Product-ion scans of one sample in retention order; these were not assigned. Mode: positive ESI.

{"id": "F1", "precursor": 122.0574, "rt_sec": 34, "mz": [98.066, 104.052, 113.958, 115.009, 122.057], "rel_int": [4, 3, 3, 5, 100]}

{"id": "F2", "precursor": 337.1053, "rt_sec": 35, "mz": [100.072, 101.104, 136.033, 136.061, 164.980, 202.085, 220.103, 242.064, 247.144, 249.120, 260.072, 261.037, 277.995, 297.097, 303.998, 330.946, 332.217, 337.105], "rel_int": [4, 3, 4, 4, 4, 3, 3, 3, 3, 5, 3, 4, 3, 3, 5, 3, 3, 100]}

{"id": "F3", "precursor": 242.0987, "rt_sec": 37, "mz": [84.078, 90.055, 97.033, 112.039, 162.105, 169.130, 178.052, 179.070, 184.029, 192.991, 202.043, 202.151, 215.971, 217.826, 220.070, 224.097, 233.774, 242.101], "rel_int": [6, 6, 12, 7, 10, 7, 7, 7, 6, 12, 5, 9, 6, 6, 8, 5, 8, 100]}

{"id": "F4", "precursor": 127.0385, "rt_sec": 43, "mz": [82.066, 84.043, 84.959, 86.952, 99.080, 102.975, 105.001, 120.984, 127.039], "rel_int": [6, 6, 89, 7, 6, 9, 8, 5, 100]}

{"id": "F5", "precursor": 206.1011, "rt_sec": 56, "mz": [118.065, 132.082, 143.072, 146.060, 159.089, 170.059, 188.071, 189.073], "rel_int": [6, 7, 5, 37, 9, 8, 100, 21]}

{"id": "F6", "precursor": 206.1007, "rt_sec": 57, "mz": [118.067, 142.064, 146.061, 159.090, 170.059, 188.070, 189.074], "rel_int": [12, 5, 39, 5, 5, 100, 9]}

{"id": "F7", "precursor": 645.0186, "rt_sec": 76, "mz": [242.939, 258.996, 294.992, 316.340, 339.230, 370.852, 373.040, 375.827, 392.112, 402.186, 404.285, 527.916, 533.462, 549.041, 558.050, 574.745, 597.089, 645.014], "rel_int": [50, 35, 58, 36, 35, 35, 41, 45, 36, 43, 39, 42, 41, 39, 50, 50, 36, 100]}

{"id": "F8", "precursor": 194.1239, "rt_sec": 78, "mz": [82.932, 119.035, 125.972, 132.972, 135.044, 136.118, 137.074, 164.081, 164.983, 173.206, 191.039], "rel_int": [59, 44, 41, 39, 93, 68, 46, 63, 39, 100, 78]}

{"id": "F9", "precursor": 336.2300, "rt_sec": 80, "mz": [89.057, 138.057, 139.038, 143.001, 147.077, 169.990, 172.068, 176.128, 191.022, 206.113, 211.032, 216.954, 233.037, 235.962, 243.036, 291.025, 314.048, 327.055], "rel_int": [36, 46, 43, 39, 45, 42, 54, 57, 36, 100, 55, 40, 40, 37, 46, 37, 45, 36]}

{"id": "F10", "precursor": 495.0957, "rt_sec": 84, "mz": [165.024, 173.039, 186.024, 201.045, 209.012, 236.992, 245.034, 299.045, 300.993, 313.202, 343.055, 360.967, 361.060, 362.062, 363.005, 363.060, 413.081, 418.980], "rel_int": [5, 5, 6, 6, 6, 5, 37, 5, 5, 7, 9, 7, 100, 19, 6, 10, 5, 5]}

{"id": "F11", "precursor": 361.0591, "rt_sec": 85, "mz": [107.046, 121.086, 143.100, 184.890, 200.129, 245.031, 247.078, 284.996, 298.888, 308.169, 329.383, 332.047, 337.219, 342.007, 343.011, 343.050, 359.275, 361.058], "rel_int": [9, 9, 8, 10, 8, 53, 10, 8, 10, 9, 9, 8, 9, 8, 8, 10, 8, 100]}

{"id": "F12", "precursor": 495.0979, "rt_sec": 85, "mz": [147.011, 165.020, 166.019, 183.034, 201.047, 209.013, 227.022, 244.915, 245.034, 290.886, 339.227, 343.049, 361.062, 361.223, 362.058, 363.060, 367.019, 452.016], "rel_int": [6, 8, 4, 6, 5, 15, 9, 4, 48, 4, 6, 26, 100, 4, 14, 9, 4, 6]}

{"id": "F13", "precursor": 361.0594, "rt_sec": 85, "mz": [97.993, 133.075, 145.049, 201.043, 219.050, 224.979, 227.017, 245.032, 245.069, 256.003, 261.032, 263.053, 303.798, 318.109, 332.050, 354.370, 356.992, 361.063], "rel_int": [9, 10, 10, 23, 14, 14, 9, 43, 11, 11, 11, 11, 11, 11, 9, 11, 11, 100]}

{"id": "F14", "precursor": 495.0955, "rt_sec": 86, "mz": [163.030, 165.023, 166.024, 176.987, 183.037, 191.005, 201.040, 209.010, 227.023, 245.033, 249.030, 263.044, 305.931, 343.200, 361.060, 362.066, 365.049, 384.082], "rel_int": [5, 9, 4, 4, 6, 6, 9, 7, 19, 37, 5, 5, 6, 5, 100, 16, 6, 4]}

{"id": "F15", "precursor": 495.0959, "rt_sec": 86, "mz": [183.033, 201.042, 209.012, 227.021, 245.035, 343.053, 361.060, 362.061, 384.077], "rel_int": [4, 4, 7, 10, 18, 11, 100, 11, 7]}

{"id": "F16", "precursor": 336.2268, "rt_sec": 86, "mz": [87.122, 139.125, 149.065, 152.971, 162.983, 173.049, 193.036, 195.038, 202.086, 205.089, 206.118, 207.129, 236.906, 294.166, 319.204, 324.127, 331.239, 336.230], "rel_int": [5, 5, 7, 5, 7, 5, 7, 6, 5, 9, 100, 15, 5, 5, 8, 6, 5, 92]}

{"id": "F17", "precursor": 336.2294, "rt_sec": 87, "mz": [107.046, 114.090, 121.061, 131.974, 136.075, 137.077, 148.093, 149.056, 183.033, 189.179, 193.093, 201.035, 206.116, 207.119, 231.035, 286.060, 308.001, 336.230], "rel_int": [3, 4, 2, 2, 2, 2, 2, 3, 3, 2, 4, 2, 37, 8, 3, 3, 2, 100]}

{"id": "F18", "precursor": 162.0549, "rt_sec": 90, "mz": [97.994, 114.025, 116.052, 123.020, 134.058, 135.006, 138.986, 144.045, 147.027, 162.057], "rel_int": [6, 5, 18, 7, 16, 6, 10, 12, 10, 100]}

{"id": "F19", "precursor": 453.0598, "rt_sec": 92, "mz": [190.054, 191.060, 208.061, 210.043, 212.047, 220.027, 228.055, 236.025, 238.037, 254.037, 256.051, 264.021, 264.989, 265.948, 282.029, 300.036, 319.020, 453.059], "rel_int": [15, 13, 16, 12, 10, 19, 15, 16, 14, 22, 32, 21, 12, 10, 100, 33, 11, 84]}

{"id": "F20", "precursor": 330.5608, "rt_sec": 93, "mz": [149.062, 162.054, 163.055, 190.052, 199.102, 202.016, 208.031, 208.059, 210.043, 220.027, 224.032, 228.056, 236.027, 238.041, 256.046, 264.019, 282.027, 300.040], "rel_int": [11, 100, 18, 21, 10, 15, 12, 29, 10, 11, 7, 8, 11, 17, 23, 22, 56, 20]}

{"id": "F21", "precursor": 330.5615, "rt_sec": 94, "mz": [149.060, 162.056, 163.061, 190.053, 192.038, 202.014, 208.061, 210.045, 220.029, 229.153, 236.036, 238.041, 254.031, 256.051, 264.013, 282.029, 283.028, 300.038], "rel_int": [8, 100, 14, 27, 9, 7, 23, 6, 16, 6, 8, 5, 18, 12, 5, 59, 5, 7]}

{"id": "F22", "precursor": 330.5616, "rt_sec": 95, "mz": [116.048, 144.045, 162.056, 163.059, 174.023, 183.024, 190.052, 208.061, 220.026, 228.059, 229.155, 236.022, 238.041, 256.046, 264.019, 282.029, 283.029, 300.038], "rel_int": [10, 11, 100, 11, 9, 7, 20, 56, 8, 7, 23, 9, 26, 22, 20, 45, 9, 11]}

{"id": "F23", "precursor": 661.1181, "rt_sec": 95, "mz": [162.056, 202.019, 208.058, 238.037, 246.008, 252.021, 256.051, 264.016, 273.024, 282.030, 283.033, 300.041, 359.044, 453.062, 454.064, 471.070, 472.081, 509.012], "rel_int": [20, 6, 19, 15, 9, 9, 6, 39, 11, 49, 8, 17, 10, 100, 18, 48, 20, 8]}

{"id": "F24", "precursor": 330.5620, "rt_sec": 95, "mz": [144.048, 149.058, 162.055, 163.063, 190.050, 202.018, 208.064, 210.047, 220.028, 229.155, 238.043, 246.016, 254.033, 256.050, 264.016, 282.031, 283.034, 300.038], "rel_int": [8, 13, 100, 7, 19, 10, 27, 8, 13, 15, 11, 7, 17, 11, 9, 71, 13, 15]}

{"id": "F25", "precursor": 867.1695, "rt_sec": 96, "mz": [162.055, 246.006, 256.050, 264.018, 265.022, 282.029, 300.039, 301.039, 453.061, 454.066, 455.067, 471.073, 472.069, 629.997, 660.106, 661.110, 698.063], "rel_int": [7, 11, 14, 12, 9, 46, 21, 4, 100, 38, 11, 32, 13, 4, 38, 17, 5]}

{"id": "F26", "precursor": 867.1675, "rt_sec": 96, "mz": [218.013, 230.043, 246.006, 264.018, 282.027, 283.034, 300.040, 453.060, 454.062, 471.073, 472.072, 557.096, 660.110, 661.115], "rel_int": [5, 5, 6, 17, 33, 7, 7, 100, 14, 42, 15, 4, 46, 14]}

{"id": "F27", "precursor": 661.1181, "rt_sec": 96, "mz": [162.054, 208.060, 220.025, 238.036, 256.049, 264.019, 265.020, 273.025, 282.030, 283.034, 300.039, 359.040, 411.080, 453.061, 454.062, 455.061, 471.070, 472.071], "rel_int": [19, 19, 5, 6, 12, 21, 6, 6, 43, 10, 14, 6, 6, 100, 14, 6, 30, 8]}

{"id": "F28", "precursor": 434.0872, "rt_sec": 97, "mz": [162.054, 163.057, 208.061, 220.027, 230.044, 231.048, 264.017, 282.028], "rel_int": [20, 8, 14, 7, 100, 6, 8, 20]}

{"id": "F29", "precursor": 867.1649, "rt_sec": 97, "mz": [202.015, 239.038, 246.010, 256.048, 264.017, 281.998, 282.030, 283.033, 453.061, 454.067, 471.071, 472.068, 509.029, 660.108, 661.110], "rel_int": [13, 5, 9, 4, 22, 7, 42, 8, 100, 19, 43, 15, 5, 19, 8]}

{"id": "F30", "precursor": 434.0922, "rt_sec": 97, "mz": [162.055, 190.050, 202.023, 208.057, 230.044, 231.052, 282.027, 283.026], "rel_int": [35, 8, 7, 14, 100, 9, 16, 4]}

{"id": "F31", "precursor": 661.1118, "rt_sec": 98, "mz": [202.015, 208.059, 210.045, 220.023, 254.036, 256.047, 264.020, 273.029, 282.027, 283.036, 300.037, 328.335, 359.042, 453.061, 454.059, 471.074, 472.042, 472.075], "rel_int": [6, 13, 9, 8, 6, 8, 31, 7, 44, 14, 12, 5, 7, 100, 14, 47, 9, 6]}

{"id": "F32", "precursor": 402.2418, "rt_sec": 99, "mz": [164.076, 175.070, 183.114, 187.108, 187.140, 188.111, 202.017, 215.147, 235.094, 239.044, 258.004, 264.021, 265.071, 282.030, 384.018], "rel_int": [4, 5, 5, 100, 10, 13, 4, 9, 6, 6, 4, 5, 12, 8, 5]}

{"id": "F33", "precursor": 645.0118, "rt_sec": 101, "mz": [207.089, 245.018, 268.986, 279.039, 285.071, 331.960, 363.969, 419.987, 426.511, 450.904, 452.854, 502.372, 512.548, 545.501, 560.133, 572.499, 625.280, 645.016], "rel_int": [51, 57, 59, 49, 74, 73, 57, 53, 71, 74, 65, 65, 100, 59, 92, 57, 59, 92]}

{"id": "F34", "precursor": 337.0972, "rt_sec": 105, "mz": [98.977, 118.922, 120.065, 147.044, 170.158, 173.094, 204.965, 215.982, 240.988, 250.016, 276.894, 276.951, 297.103, 298.938, 299.862, 308.361, 330.379, 331.223], "rel_int": [75, 52, 60, 70, 55, 72, 50, 77, 67, 70, 57, 95, 52, 57, 100, 67, 55, 55]}

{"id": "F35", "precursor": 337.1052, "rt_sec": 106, "mz": [112.115, 141.061, 166.085, 167.105, 183.087, 185.041, 196.086, 213.055, 219.016, 219.147, 221.136, 224.045, 247.010, 262.114, 269.858, 283.121, 335.186, 337.105], "rel_int": [3, 4, 3, 4, 3, 3, 3, 3, 3, 3, 3, 3, 3, 3, 4, 4, 5, 100]}

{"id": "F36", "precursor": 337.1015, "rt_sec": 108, "mz": [99.117, 100.075, 124.039, 158.930, 167.063, 192.060, 206.119, 219.151, 249.029, 250.035, 259.882, 269.079, 289.106, 297.799, 298.046, 306.062, 315.966, 337.105], "rel_int": [4, 8, 4, 5, 4, 4, 6, 4, 5, 4, 5, 4, 4, 4, 4, 5, 4, 100]}

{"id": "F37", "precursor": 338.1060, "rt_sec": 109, "mz": [120.087, 179.113, 196.942, 197.013, 206.121, 219.147, 225.820, 227.114, 264.128, 276.887, 290.919, 314.097, 319.001, 319.120, 319.209, 336.162, 336.229, 338.107], "rel_int": [34, 18, 18, 18, 35, 19, 24, 25, 26, 18, 30, 22, 18, 18, 27, 18, 46, 100]}

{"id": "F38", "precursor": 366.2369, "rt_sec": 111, "mz": [83.081, 87.053, 114.091, 131.999, 137.059, 157.106, 168.050, 201.109, 230.019, 236.102, 236.133, 255.056, 261.106, 295.868, 337.207, 355.213, 364.195, 366.240], "rel_int": [10, 8, 8, 9, 24, 8, 8, 10, 8, 9, 24, 9, 11, 9, 13, 11, 10, 100]}

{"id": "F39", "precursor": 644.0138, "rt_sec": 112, "mz": [146.083, 201.010, 210.878, 259.971, 332.975, 358.964, 369.191, 409.354, 416.027, 477.328, 523.649, 535.400, 535.874, 541.884, 563.166, 585.322, 587.085, 644.011], "rel_int": [6, 9, 7, 7, 6, 9, 6, 11, 7, 11, 7, 6, 7, 6, 7, 6, 7, 100]}

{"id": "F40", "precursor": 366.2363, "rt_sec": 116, "mz": [100.073, 126.056, 137.075, 171.112, 179.071, 205.259, 236.126, 260.083, 266.930, 280.012, 292.306, 301.933, 308.947, 312.912, 319.194, 330.943, 339.218, 366.237], "rel_int": [6, 9, 9, 7, 6, 7, 37, 8, 8, 7, 7, 7, 6, 8, 6, 7, 7, 100]}

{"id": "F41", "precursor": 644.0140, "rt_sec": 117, "mz": [200.134, 209.136, 215.107, 282.014, 307.170, 310.881, 345.191, 370.820, 420.058, 440.062, 464.850, 518.870, 539.013, 542.194, 546.523, 586.901, 641.517, 644.010], "rel_int": [11, 12, 10, 9, 10, 9, 9, 9, 13, 10, 10, 10, 9, 9, 9, 8, 8, 100]}

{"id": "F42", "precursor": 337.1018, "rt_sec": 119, "mz": [87.101, 123.050, 144.124, 155.119, 167.094, 201.128, 206.119, 207.126, 208.119, 209.138, 229.097, 301.052, 309.055, 314.005, 318.223, 319.221, 335.264, 337.105], "rel_int": [5, 4, 5, 7, 5, 6, 11, 7, 4, 5, 6, 9, 5, 6, 5, 5, 5, 100]}

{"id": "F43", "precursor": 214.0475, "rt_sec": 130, "mz": [84.079, 131.929, 141.008, 143.999, 144.066, 147.039, 154.036, 162.011, 176.043, 177.062, 180.024, 211.147, 212.186, 214.048], "rel_int": [4, 3, 3, 12, 3, 3, 3, 5, 3, 3, 3, 3, 2, 100]}

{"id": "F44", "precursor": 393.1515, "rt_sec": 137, "mz": [202.074, 216.062, 216.089, 217.084, 225.064, 235.106, 240.088, 241.089, 246.100, 253.079, 268.082, 299.994, 300.110, 301.111, 359.798, 360.189, 375.142, 393.154], "rel_int": [12, 15, 100, 12, 20, 10, 64, 13, 18, 13, 20, 9, 68, 11, 13, 11, 18, 95]}

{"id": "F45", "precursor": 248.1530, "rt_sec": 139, "mz": [112.111, 119.048, 129.139, 155.119, 156.119, 163.038, 179.087, 210.067, 225.091, 226.065, 226.095, 229.202, 230.206, 240.141, 248.154], "rel_int": [13, 7, 5, 33, 5, 4, 5, 12, 100, 6, 14, 51, 6, 8, 82]}

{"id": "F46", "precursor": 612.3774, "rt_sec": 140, "mz": [118.086, 128.012, 242.106, 298.110, 349.902, 356.870, 388.828, 452.253, 454.772, 471.909, 491.121, 491.373, 495.304, 496.301, 504.228, 509.000, 512.084, 549.961], "rel_int": [100, 9, 9, 12, 9, 8, 9, 10, 10, 9, 8, 11, 55, 10, 9, 9, 9, 10]}

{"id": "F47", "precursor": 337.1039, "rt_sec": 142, "mz": [84.080, 85.096, 129.103, 145.105, 147.112, 166.085, 171.116, 173.129, 196.998, 205.022, 247.174, 273.136, 276.830, 278.185, 298.335, 305.797, 311.078, 337.104], "rel_int": [8, 5, 7, 7, 7, 7, 11, 6, 6, 5, 6, 8, 6, 5, 5, 6, 7, 100]}

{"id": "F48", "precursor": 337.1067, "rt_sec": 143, "mz": [105.068, 120.082, 141.023, 143.117, 187.052, 194.138, 203.077, 213.106, 214.027, 215.164, 223.009, 231.132, 237.130, 240.964, 242.146, 262.983, 309.204, 335.028], "rel_int": [29, 100, 33, 77, 36, 31, 41, 48, 35, 35, 30, 37, 38, 30, 33, 33, 34, 36]}

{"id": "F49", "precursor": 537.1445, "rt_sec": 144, "mz": [122.071, 136.080, 163.006, 187.010, 205.019, 223.029, 241.039, 242.041, 259.049, 309.115, 370.106, 371.079, 372.081, 374.111, 389.048, 389.096, 390.096, 478.209], "rel_int": [4, 5, 4, 8, 38, 66, 100, 15, 21, 4, 4, 47, 11, 4, 8, 78, 19, 5]}

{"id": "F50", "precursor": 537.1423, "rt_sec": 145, "mz": [181.104, 187.005, 205.018, 207.024, 223.029, 241.039, 242.046, 259.042, 344.042, 368.085, 369.080, 370.970, 371.078, 372.078, 389.095, 390.091, 391.097, 414.046], "rel_int": [7, 26, 34, 9, 82, 85, 24, 15, 7, 8, 10, 9, 100, 7, 82, 31, 15, 8]}

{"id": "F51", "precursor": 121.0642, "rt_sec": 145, "mz": [91.053, 92.011, 93.068, 103.056, 112.019, 121.065], "rel_int": [13, 8, 12, 15, 8, 100]}

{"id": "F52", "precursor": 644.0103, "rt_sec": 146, "mz": [176.000, 229.125, 231.185, 261.040, 323.870, 340.990, 408.084, 419.712, 513.753, 524.055, 528.842, 556.912, 566.971, 584.235, 591.509, 641.837, 642.346, 644.010], "rel_int": [8, 11, 8, 9, 8, 9, 13, 8, 9, 8, 8, 9, 10, 8, 8, 9, 9, 100]}

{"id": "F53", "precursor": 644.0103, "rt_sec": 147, "mz": [164.986, 173.125, 258.110, 402.699, 413.179, 470.401, 493.099, 500.841, 506.881, 520.391, 540.002, 547.158, 549.758, 563.074, 563.505, 602.000, 624.298, 644.012], "rel_int": [6, 5, 5, 7, 7, 8, 6, 7, 7, 7, 6, 5, 5, 6, 7, 6, 6, 100]}

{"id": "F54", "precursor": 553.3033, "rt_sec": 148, "mz": [100.069, 129.103, 171.147, 266.028, 333.142, 366.133, 379.071, 399.739, 405.394, 408.068, 414.022, 437.209, 451.052, 467.256, 489.107, 551.281, 551.306, 553.301], "rel_int": [9, 11, 14, 11, 10, 13, 11, 12, 11, 10, 10, 33, 13, 16, 11, 10, 11, 100]}

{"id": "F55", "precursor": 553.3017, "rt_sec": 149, "mz": [129.139, 136.083, 171.153, 267.066, 336.974, 338.206, 373.168, 374.176, 402.875, 427.876, 437.216, 491.131, 535.282, 536.272, 545.281, 550.254, 550.282, 553.301], "rel_int": [14, 5, 5, 7, 8, 6, 7, 7, 5, 5, 8, 6, 5, 5, 9, 5, 6, 100]}

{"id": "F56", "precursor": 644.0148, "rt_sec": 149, "mz": [177.051, 230.019, 260.042, 327.054, 345.154, 444.206, 478.430, 480.970, 502.366, 532.255, 539.209, 547.344, 568.050, 584.076, 605.605, 636.211, 641.342, 644.012], "rel_int": [9, 8, 8, 9, 9, 12, 8, 8, 13, 10, 15, 10, 8, 9, 8, 11, 10, 100]}

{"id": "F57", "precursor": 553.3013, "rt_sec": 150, "mz": [100.076, 105.036, 120.080, 127.071, 260.093, 267.061, 267.099, 285.082, 373.158, 411.346, 417.831, 437.207, 438.204, 441.039, 487.989, 532.222, 551.310, 553.308], "rel_int": [5, 4, 7, 5, 5, 4, 6, 6, 6, 5, 7, 15, 5, 4, 5, 4, 5, 100]}

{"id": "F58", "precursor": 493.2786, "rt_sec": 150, "mz": [119.049, 130.140, 155.113, 169.129, 173.129, 213.093, 216.146, 225.092, 243.134, 249.127, 265.087, 299.028, 310.117, 403.723, 435.104, 446.144, 466.264, 493.282], "rel_int": [31, 25, 45, 36, 46, 35, 27, 25, 30, 100, 56, 25, 31, 25, 25, 29, 50, 86]}

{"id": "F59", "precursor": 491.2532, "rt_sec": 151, "mz": [110.077, 127.059, 155.118, 189.090, 211.115, 215.143, 225.774, 227.071, 229.211, 243.131, 249.105, 249.132, 265.086, 307.134, 344.126, 416.983, 441.190, 455.155], "rel_int": [25, 25, 37, 29, 27, 100, 24, 23, 21, 25, 45, 46, 38, 27, 24, 21, 24, 37]}

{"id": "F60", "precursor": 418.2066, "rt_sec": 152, "mz": [123.045, 124.046, 165.055, 235.148, 236.129, 237.129, 253.156, 254.162, 375.116, 418.206], "rel_int": [37, 10, 12, 10, 100, 12, 88, 11, 6, 43]}

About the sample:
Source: Homo sapiens
Acquired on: impact
Clinical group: healthy
Method: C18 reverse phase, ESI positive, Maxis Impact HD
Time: day 2
Material: feces
Extract: ethanol-water (9:1)
Data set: Malawi Legume Study
Accession: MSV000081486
